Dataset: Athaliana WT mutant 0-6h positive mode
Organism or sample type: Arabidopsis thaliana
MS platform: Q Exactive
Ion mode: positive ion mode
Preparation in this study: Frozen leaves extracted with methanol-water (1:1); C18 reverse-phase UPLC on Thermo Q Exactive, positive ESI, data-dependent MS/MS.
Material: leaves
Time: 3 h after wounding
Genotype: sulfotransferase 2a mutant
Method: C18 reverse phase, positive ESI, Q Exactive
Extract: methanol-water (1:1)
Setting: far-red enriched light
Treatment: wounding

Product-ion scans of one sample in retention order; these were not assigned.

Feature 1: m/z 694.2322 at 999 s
mz = 375.160 385.144 387.160 389.176 390.182 391.191 399.160 401.176 403.192 405.207 413.176 415.192 417.171 417.206 427.192 429.171 430.178 443.186 444.194 472.189 473.197 488.220 489.192 504.215 516.214 541.223 548.241 549.249 557.218 558.226 575.228 576.236 585.213 596.258 617.238 635.249
INTENSITY = 32 14 19 38 21 54 18 33 25 46 18 28 15 20 20 34 16 32 32 83 43 14 19 15 16 23 37 22 32 32 19 24 100 26 15 78

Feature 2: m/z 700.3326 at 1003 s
mz = 50.010 86.097 124.050 129.173 156.952 184.073 209.107 223.122 235.123 236.131 237.139 249.138 251.154 261.138 262.145 353.175 365.177 367.190 368.199 375.160 377.175 378.183 379.156 395.186 405.170 409.202 519.242 525.247 529.281 553.244 557.275 568.241 585.270 595.255 613.265 650.575
INTENSITY = 5 10 5 5 5 10 8 8 5 6 12 7 7 11 6 8 6 6 5 5 5 6 6 6 6 5 5 8 20 22 13 5 54 100 68 5

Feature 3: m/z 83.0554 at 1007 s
mz = 56.050 57.053 67.030
INTENSITY = 100 94 2

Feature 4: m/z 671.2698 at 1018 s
mz = 194.096 195.092 196.100 197.107 207.092 208.100 209.107 210.115 211.123 220.099 221.107 222.115 223.123 224.131 225.138 226.146 233.107 234.115 235.123 237.139 239.154 247.123 249.138 267.149 321.159 449.197 479.206 492.216 496.210 524.205 537.249 551.228 565.244 578.215 579.224 625.264
INTENSITY = 11 21 19 16 22 19 60 57 22 11 26 13 47 25 100 23 16 15 22 20 19 13 22 54 15 17 24 29 16 25 32 14 62 24 27 12

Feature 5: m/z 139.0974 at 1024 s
mz = 54.034 55.055 56.050 56.943 57.045 57.054 68.025 68.050 69.045 70.066 71.061 72.081 72.938 80.050 81.045 82.053 83.061 85.051 94.066 95.061 96.056 96.064 96.081 97.064 97.076 98.048 98.072 98.080 109.076 110.072 111.092 112.087 122.071 122.097 124.100 139.098
INTENSITY = 10 15 27 7 10 10 8 10 9 21 10 16 9 15 16 5 11 6 10 21 21 6 11 23 36 6 19 8 7 11 12 12 42 8 6 100

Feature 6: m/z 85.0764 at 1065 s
mz = 56.050 57.045 58.066 68.050 85.077
INTENSITY = 2 3 10 19 100

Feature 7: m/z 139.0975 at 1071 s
mz = 54.034 55.055 56.050 56.943 57.045 66.034 69.045 70.066 71.061 72.081 72.938 80.050 81.045 82.053 83.061 85.051 94.066 95.061 96.056 96.081 97.064 97.076 98.048 98.072 98.080 98.097 107.061 110.072 111.092 112.087 113.964 122.071 122.079 122.097 124.051 139.098
INTENSITY = 9 17 24 9 11 6 10 22 7 17 7 11 18 7 8 6 6 18 12 11 20 34 6 18 9 7 7 10 9 14 8 46 10 9 7 100

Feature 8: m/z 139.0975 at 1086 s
mz = 54.035 55.055 56.050 56.943 57.045 66.034 68.050 69.045 70.066 71.061 72.081 72.938 80.050 81.045 82.053 82.066 83.061 84.056 85.051 94.066 95.061 96.056 96.081 97.064 97.076 98.072 98.080 98.097 110.071 111.092 112.087 113.964 122.071 122.079 122.097 139.098
INTENSITY = 8 13 23 9 9 7 7 8 18 6 21 8 14 18 5 4 9 5 6 6 12 11 10 12 31 17 8 5 7 7 13 6 48 8 7 100

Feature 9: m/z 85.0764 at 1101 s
mz = 51.930 57.045 58.066 68.050 85.077
INTENSITY = 2 4 18 24 100

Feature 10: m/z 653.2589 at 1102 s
mz = 182.084 183.092 195.092 196.100 197.107 207.092 209.107 211.086 221.107 223.087 224.094 225.102 235.086 237.102 239.081 239.118 249.102 251.081 251.117 253.097 267.113 281.128 299.103 325.118 326.127 353.113 385.139 533.219 561.249 565.244 575.230 593.239 603.223 620.260 621.234 635.249
INTENSITY = 10 16 19 16 10 11 15 17 12 19 19 13 11 24 10 18 16 11 10 12 100 32 24 12 11 17 27 10 15 13 12 22 18 12 9 11

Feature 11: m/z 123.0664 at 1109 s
mz = 54.034 55.030 55.038 55.055 56.050 67.030 67.042 68.050 69.045 69.053 70.066 79.055 80.050 81.045 81.058 81.070 82.049 82.053 82.066 83.048 83.056 83.061 83.074 84.056 95.061 96.045 96.056 96.064 96.081 97.076 106.048 106.065 108.056 108.068 114.066 123.067
INTENSITY = 30 10 4 4 3 5 7 12 5 3 5 7 11 39 5 3 14 89 22 3 6 4 3 3 12 3 18 9 8 5 2 8 4 6 3 100

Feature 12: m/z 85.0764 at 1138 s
mz = 56.050 58.066 68.050 85.077
INTENSITY = 2 20 31 100
